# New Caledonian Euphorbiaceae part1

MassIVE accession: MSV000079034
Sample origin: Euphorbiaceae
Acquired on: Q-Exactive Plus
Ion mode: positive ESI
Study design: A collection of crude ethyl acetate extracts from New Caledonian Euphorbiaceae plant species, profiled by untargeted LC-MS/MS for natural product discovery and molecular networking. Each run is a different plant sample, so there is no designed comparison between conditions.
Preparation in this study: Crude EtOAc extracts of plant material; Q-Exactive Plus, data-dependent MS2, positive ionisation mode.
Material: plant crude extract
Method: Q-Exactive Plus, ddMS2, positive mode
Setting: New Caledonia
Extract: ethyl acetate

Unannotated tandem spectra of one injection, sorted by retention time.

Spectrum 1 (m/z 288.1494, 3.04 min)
>20%: 195.091	288.149
<20%: 94.065	196.094

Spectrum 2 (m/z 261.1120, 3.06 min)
>20%: 189.091	201.091	219.101
<20%: 90.128	95.085	105.127	111.130	121.101	131.086	141.070	141.995	147.044	149.024	155.971	159.080	169.023	169.064	170.072	173.095	174.067	186.067	202.094	220.104

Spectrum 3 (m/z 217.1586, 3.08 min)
>20%: 157.101	171.116	184.124	199.148	217.158
<20%: 69.070	81.070	93.070	95.085	105.070	107.086	119.085	121.101	131.085	133.101	143.086	145.101	147.080	147.117	155.070	156.093	157.010	159.116	161.096	161.132	170.108	172.120	173.132	175.111	175.148	185.127	189.164	200.151

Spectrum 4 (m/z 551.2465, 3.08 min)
>20%: 335.094	551.246
<20%: 114.092	199.148	333.080	336.098	419.202

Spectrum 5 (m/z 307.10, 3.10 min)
>20%: 249.091	277.085
<20%: 93.070	95.977	97.101	107.049	121.065	125.096	151.075	153.092	193.101	198.968	221.096	250.095	259.075	278.088

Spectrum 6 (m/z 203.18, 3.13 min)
>20%: 81.070	95.086	105.070	107.086	109.101	119.086	121.101	133.101	147.117	161.132	203.179
<20%: 55.055	67.055	69.070	78.986	79.054	84.960	91.055	93.070	108.089	123.117	135.116	145.101	146.104	147.081	157.101	160.120	161.096	162.974	175.111	175.148	180.985

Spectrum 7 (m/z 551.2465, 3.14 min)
>20%: 335.094	551.246
<20%: 199.148	203.178	333.078	336.099	419.203

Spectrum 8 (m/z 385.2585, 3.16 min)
>20%: 67.055	69.070	71.050	79.055	81.070	83.086	93.070	95.086	97.101	107.086	109.101	121.101	123.117	133.101	135.117	147.117	247.205	275.200	293.211
<20%: 55.055	57.034	91.055	97.065	105.070	119.086	125.096	131.085	139.112	145.101	149.096	149.132	159.116	167.106	173.132	229.195	265.216

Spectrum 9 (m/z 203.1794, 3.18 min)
>20%: 95.086	105.070	107.086	109.101	119.086	133.101	147.117	161.132	203.180
<20%: 55.055	67.055	69.070	79.055	81.070	83.086	84.960	91.055	93.070	97.101	102.971	106.074	121.101	123.117	134.104	135.117	143.085	145.101	146.105	147.080	148.120	159.117	160.121	161.096	175.148	180.984	185.133

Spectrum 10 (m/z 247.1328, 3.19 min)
>20%: 159.080	187.075	219.138	247.133
<20%: 59.050	95.086	131.086	135.080	137.060	145.064	159.117	161.096	163.075	173.059	173.096	173.132	175.075	175.111	176.083	177.055	177.091	183.117	186.104	187.111	188.080	189.091	196.089	201.127	202.131	203.107	204.078	205.086	205.122	211.112	224.927	229.122

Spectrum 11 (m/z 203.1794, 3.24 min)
>20%: 95.086	105.070	107.086	109.101	119.086	121.101	133.101	147.117	161.132	203.179
<20%: 55.055	67.055	69.070	79.055	81.070	83.086	84.960	91.054	93.070	96.089	106.074	110.105	120.089	123.117	135.116	145.101	146.104	148.120	157.102	160.122	162.136	175.148	180.984	185.132

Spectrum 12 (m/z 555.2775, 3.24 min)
>20%: 555.277
<20%: 69.924	114.092	148.147	283.276	335.094	423.232

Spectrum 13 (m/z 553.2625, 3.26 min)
>20%: 553.262
<20%: 64.039	64.043	114.091	219.174	335.094	361.110	362.113	421.220

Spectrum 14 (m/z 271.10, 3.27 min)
>20%: 183.080	197.096	210.067	211.075	212.083	225.055	225.090	228.078	229.085	243.101	257.080
<20%: 81.070	155.085	165.070	167.085	179.085	181.064	182.073	184.084	193.064	197.059	200.083	201.091	213.055	213.089	215.107	226.095	228.100	240.077	241.086	242.094	244.105	256.071

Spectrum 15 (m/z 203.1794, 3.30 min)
>20%: 81.070	95.086	105.070	107.086	109.101	119.086	133.101	147.117	161.132	203.179
<20%: 55.055	57.070	67.055	69.070	83.086	84.960	91.054	93.070	96.089	106.074	110.105	120.089	121.101	123.117	134.105	135.117	145.101	146.105	147.080	148.120	159.117	160.122	162.136	175.148	180.984	185.131

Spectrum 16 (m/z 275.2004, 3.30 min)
>20%: 55.055	67.055	79.055	81.070	91.054	93.070	95.086	105.070	107.086	109.102	119.086	121.101	131.085	133.101	145.101	147.117	159.116	161.132	275.200
<20%: 69.070	83.086	95.050	97.065	97.101	109.065	117.070	134.104	135.080	135.117	149.096	157.101	163.112	173.133	215.179	226.894	257.190

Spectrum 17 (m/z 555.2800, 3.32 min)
>20%: 335.094	555.275
<20%: 56.013	114.091	114.104	139.847	180.012	248.054	256.311	333.080	333.196	334.082	336.099	423.234

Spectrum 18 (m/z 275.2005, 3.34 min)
>20%: 55.055	67.055	69.070	79.055	81.070	91.055	93.070	95.086	105.070	107.086	119.086	121.101	131.086	133.101	134.104	145.101	147.117	159.117	275.200
<20%: 83.086	97.065	106.073	109.065	109.101	117.070	120.089	135.080	135.117	137.096	148.120	149.096	151.111	161.132	163.112	173.133	257.190

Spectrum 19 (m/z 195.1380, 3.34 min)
>20%: 67.055	69.070	79.055	81.034	81.070	91.054	93.070	95.086	107.086	133.101	135.117	149.132	159.117	177.127	195.138
<20%: 55.055	55.935	61.011	71.050	79.022	83.050	83.086	90.948	97.065	105.070	105.917	111.081	117.070	118.925	121.065	121.101	131.086	135.081	136.935	151.112	185.006

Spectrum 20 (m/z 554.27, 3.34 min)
>20%: 554.265
<20%: 63.990	114.092	333.079	334.082	335.094	336.098	421.220	422.221	525.230	526.234

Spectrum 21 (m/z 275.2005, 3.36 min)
>20%: 55.055	67.055	79.055	81.070	91.055	93.070	95.086	105.070	107.086	119.086	121.101	131.086	133.101	145.101	147.117	159.117	275.201
<20%: 69.071	83.086	97.065	107.050	109.065	109.101	117.070	123.081	135.080	135.117	137.096	149.096	151.112	161.132	163.112	169.101	173.133	239.179	257.190

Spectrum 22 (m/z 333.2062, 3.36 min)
>20%: 69.034	95.086	133.101	145.101	159.117	171.117	173.133	185.133	187.148	199.148	201.164	213.164	333.206
<20%: 69.070	81.070	93.070	97.029	105.070	107.086	119.086	121.101	131.086	143.085	157.101	161.132	175.149	203.143	209.133	211.148	215.144	217.159	219.174	225.164	229.159	243.174	315.196

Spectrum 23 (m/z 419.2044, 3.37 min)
>20%: 419.203
<20%: 114.092	119.085	203.052	227.849	256.143	257.149	350.111	361.029

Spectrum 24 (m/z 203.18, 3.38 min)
>20%: 81.070	84.960	95.086	105.070	107.086	109.101	119.086	121.101	133.101	146.104	147.117	160.120	161.133	175.148	203.181
<20%: 55.055	67.055	69.070	79.054	83.086	91.054	93.070	123.117	131.085	135.116	143.085	145.101	148.120	159.117	162.972	171.081	173.130	174.135	180.984	185.132	188.083

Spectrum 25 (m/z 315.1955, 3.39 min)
>20%: 97.029	187.148	199.148	201.164	239.179
<20%: 98.032	145.101	153.018	169.101	171.117	173.132	185.133	188.152	197.133	200.155	202.167	211.148	213.164	217.159	223.148	225.164	240.182	241.159	251.180	267.174	269.189	297.185	315.196

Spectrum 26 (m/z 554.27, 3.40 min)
>20%: 554.265
<20%: 64.087	201.164	333.079	334.082	335.095	336.097	421.220	422.220	525.231	526.235

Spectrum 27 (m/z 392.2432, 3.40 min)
>20%: 84.045	95.086	97.029	105.070	107.086	109.101	119.086	121.101	133.101	135.117	138.055	145.101	149.023	159.117	161.132	175.148	189.164	191.179	201.164	219.174	392.243
<20%: 57.071	60.045	71.086	81.070	93.070	114.055	123.117	131.085	147.117	149.133	150.027	156.065	173.132	202.167	220.178

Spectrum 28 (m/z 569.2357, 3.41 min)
>20%: 219.018	237.028	293.143	311.153	335.153	353.162	437.182	455.194	569.236
<20%: 53.056	114.092	220.246	292.052	309.137	309.173	317.143	336.155	351.131	377.164	409.830	427.163	469.223

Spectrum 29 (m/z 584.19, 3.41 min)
>20%: 173.961	185.961	201.164	215.971	216.979	233.982	234.990	246.989	281.083	323.094	335.095	359.094	425.125
<20%: 131.950	149.961	157.967	174.969	175.977	187.977	198.968	199.976	203.971	227.971	245.982	257.981	263.072	275.991	305.083	317.085	318.004	333.113	336.015	347.093	349.110	407.115	424.129

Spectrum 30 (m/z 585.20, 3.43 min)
>20%: 173.961	201.164	215.972	216.979	233.983	234.991	246.990	281.084	323.094	335.094	359.093	407.116	425.125	426.128
<20%: 64.941	64.945	114.091	149.961	161.961	174.969	185.961	186.967	187.977	203.971	245.982	263.073	279.067	291.104	305.083	315.101	318.003	332.108	347.095	349.111	365.102	423.106

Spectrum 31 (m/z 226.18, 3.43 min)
>20%: 55.055	57.071	67.055	69.070	81.070	83.086	93.070	95.086	97.101	107.086	121.101	163.148	180.175	226.181
<20%: 71.050	71.086	79.055	85.065	86.060	96.081	97.065	100.076	109.101	110.097	111.081	114.092	123.117	124.112	125.096	131.086	135.117	138.128	173.133	181.159	181.178	198.185

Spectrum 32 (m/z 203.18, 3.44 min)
>20%: 81.070	95.086	105.070	107.086	109.101	119.086	133.101	146.104	147.117	161.133	203.181
<20%: 55.055	67.055	69.070	83.086	84.960	91.054	93.070	96.089	108.089	110.105	120.089	121.101	123.117	132.089	134.104	135.117	145.101	148.120	159.117	160.120	162.136	173.128	174.136	175.148	200.152

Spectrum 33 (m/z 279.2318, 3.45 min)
>20%: 67.055	69.070	81.070	93.070	95.086	107.086	109.101	121.101	123.117	135.117	149.023
<20%: 55.055	57.034	57.071	71.050	79.055	83.086	85.065	91.054	97.065	97.101	105.070	119.086	131.085	133.101	137.132	145.101	147.117	149.132	159.117	161.132	163.148	173.133	243.210	261.221	279.232

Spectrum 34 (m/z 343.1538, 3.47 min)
>20%: 137.060	161.059	175.075	265.086	293.117	297.112	299.127	311.127
<20%: 131.049	133.065	151.075	162.062	163.075	169.065	176.079	177.090	201.091	233.096	237.091	239.107	261.090	262.098	265.122	266.091	267.100	269.081	278.093	283.132	284.104	294.123	298.114	300.131	310.119	312.133	325.143	343.153

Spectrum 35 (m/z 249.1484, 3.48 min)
>20%: 69.070	107.086	111.081	119.086	121.102	135.117	137.059	163.075	175.075	203.143	203.938	208.944	226.954	231.138	249.146
<20%: 79.055	81.070	83.086	93.070	95.049	95.086	97.065	105.070	109.065	117.070	125.060	133.101	147.080	159.081	161.097	175.148	185.131	185.927	189.127	201.139	213.127

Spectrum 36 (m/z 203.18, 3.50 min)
>20%: 81.070	95.086	105.070	107.086	109.101	119.086	133.101	147.117	161.132	203.180
<20%: 55.055	57.070	64.020	67.055	69.070	79.055	83.086	84.960	91.055	93.070	96.089	108.089	120.089	121.101	123.117	134.105	135.117	145.101	146.105	148.120	159.117	160.121	162.136	162.973	175.148	180.985

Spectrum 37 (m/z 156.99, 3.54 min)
>20%: 74.938	97.008	106.992	115.964	125.003
<20%: 53.940	72.938	78.997	92.948	110.071	113.964	114.966	126.955	133.950	133.975	144.966

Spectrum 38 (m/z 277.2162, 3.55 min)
>20%: 55.018	55.055	67.055	69.070	71.086	79.055	81.070	83.086	93.070	95.086	105.070	107.086	109.101	111.081	119.086	121.101	133.101	135.117	147.117	149.132	163.111	165.127	277.216
<20%: 83.049	91.055	97.065	99.081	123.080	141.127	143.085	145.102	151.112	161.132	163.148	171.117	175.148

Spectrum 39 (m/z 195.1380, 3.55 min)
>20%: 67.055	79.055	81.070	90.948	91.055	93.070	95.086	105.917	107.086	118.925	133.101	135.117	136.935	149.132	159.117	177.127	195.138
<20%: 55.055	55.935	61.011	69.070	72.937	79.022	81.034	83.049	83.086	97.065	109.101	117.070	121.101	131.085	135.044	135.080	151.959	166.995	185.006

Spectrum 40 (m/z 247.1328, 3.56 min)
>20%: 83.050	137.096	147.080	205.122	229.122	247.132
<20%: 55.055	57.034	109.101	111.080	119.086	129.069	137.060	138.100	143.085	148.084	157.100	159.080	159.116	161.096	163.075	163.111	165.055	173.096	173.132	175.075	175.112	177.091	185.132	187.111	189.091	201.127	203.106	206.126	211.111	224.927
